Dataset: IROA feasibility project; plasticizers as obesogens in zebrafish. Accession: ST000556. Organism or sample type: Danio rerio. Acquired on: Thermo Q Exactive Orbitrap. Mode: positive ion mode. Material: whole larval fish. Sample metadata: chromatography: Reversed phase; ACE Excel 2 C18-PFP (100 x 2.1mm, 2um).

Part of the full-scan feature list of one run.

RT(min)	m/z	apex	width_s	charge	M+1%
7.65	168.571	2.0e5	2	-	-
7.65	292.067	1.8e5	2	-	-
7.65	146.091	1.4e5	2	-	-
7.65	422.237	1.2e5	1	-	-
7.65	445.222	9.1e4	2	-	-
7.65	173.079	8.2e4	1	-	-
7.65	154.087	7.6e4	2	-	-
7.65	145.554	4.2e4	2	-	-
7.65	76.030	3.1e5	2	-	-
7.65	163.095	2.4e5	2	-	-
7.65	153.105	2.3e5	2	-	-
7.65	430.259	2.1e5	2	-	-
7.65	197.101	2.0e5	2	-	-
7.65	181.097	1.8e5	2	-	-
7.65	124.084	1.6e5	2	-	-
7.65	227.080	1.6e5	2	-	-
7.65	224.112	1.2e5	2	-	-
7.65	79.520	1.1e5	1	-	-
7.65	235.106	9.8e4	2	-	-
7.65	152.098	9.3e4	2	-	-
7.65	211.127	7.9e4	1	-	-
7.65	469.206	7.4e4	2	-	-
7.65	117.066	4.5e4	2	-	-
7.65	358.206	4.1e4	2	-	-
7.66	300.086	3.0e5	2	-	-
7.66	232.129	2.5e5	2	-	-
7.66	89.507	2.3e5	18	-	-
7.66	117.057	1.8e5	2	-	-
7.66	200.104	1.5e5	2	-	-
7.66	211.116	1.4e5	2	-	-
7.66	453.243	1.3e5	2	-	-
7.66	138.091	1.1e5	2	-	-
7.66	168.121	9.8e4	2	-	-
7.66	248.123	9.7e4	2	-	-
7.66	260.108	8.4e4	1	-	-
7.66	216.465	8.4e4	2	-	-
7.66	81.014	7.5e4	2	-	-
7.66	94.521	7.3e4	2	-	-
7.66	185.121	5.9e4	1	-	-
7.66	268.128	1.6e5	2	-	-
7.66	260.098	1.2e5	2	-	-
7.66	168.093	9.8e4	1	-	-
7.66	140.107	7.1e4	2	-	-
7.66	70.514	6.8e4	2	-	-
7.66	156.561	6.8e4	1	-	-
7.66	461.269	6.4e4	1	-	-
7.66	420.224	5.9e4	1	-	-
7.66	91.542	6.9e4	2	-	-
7.67	101.527	2.3e5	5	-	-
7.67	108.536	2.0e5	3	-	-
7.67	183.140	8.7e4	2	-	-
7.67	193.143	7.8e4	5	-	-
7.67	90.506	5.8e4	2	-	-
7.67	111.541	2.7e5	4	-	-
7.67	113.036	8.4e4	3	-	-
7.67	97.028	6.3e4	2	-	-
7.67	109.515	5.5e4	1	-	-
7.67	236.111	6.3e4	2	-	-
7.67	100.529	6.2e4	2	-	-
7.67	194.175	4.8e4	3	-	-
7.68	99.014	1.1e5	45	-	-
7.68	108.518	6.0e4	3	-	-
7.68	299.146	5.8e4	1	-	-
7.68	132.809	1.7e5	69	-	-
7.68	244.129	1.1e5	2	-	-
7.68	257.148	5.7e4	1	-	-
7.69	156.966	6.1e4	90	-	-
7.69	331.159	5.4e4	2	-	-
7.69	177.957	4.9e4	50	-	-
7.69	156.042	2.6e5	50	1	7
7.69	102.062	3.9e4	1	-	-
7.69	281.135	8.2e4	2	1	19
7.70	109.022	8.7e4	18	-	-
7.70	124.076	2.2e5	2	1	7
7.70	88.521	3.9e4	26	-	-
7.71	388.252	2.4e5	2	1	20
7.71	83.536	8.8e4	8	-	-
7.71	272.159	1.3e5	2	-	-
7.71	215.125	1.1e5	3	-	-
7.71	264.141	1.0e5	2	-	-
7.71	90.548	9.3e4	3	-	-
7.71	393.208	6.1e4	2	1	26
7.71	371.226	5.6e4	2	1	20
7.71	139.111	3.9e4	2	-	-
7.72	83.517	5.6e4	3	-	-
7.73	329.156	8.1e4	5	1	20
7.73	119.001	6.1e4	49	-	-
7.74	100.510	1.5e5	141	-	-
7.74	90.503	9.5e4	7	-	-
7.74	102.006	5.6e4	10	-	-
7.74	190.993	4.9e4	47	-	-
7.74	239.088	4.0e4	2	-	-
7.75	91.524	1.2e5	10	-	-
7.75	111.117	8.1e4	2	-	-
7.75	281.135	8.0e4	2	-	-
7.75	83.037	7.4e4	12	-	-
7.75	102.063	4.3e4	2	-	-
7.76	157.086	5.1e4	3	-	-
7.77	130.509	4.8e4	13	-	-
7.77	243.182	1.4e5	5	2	34
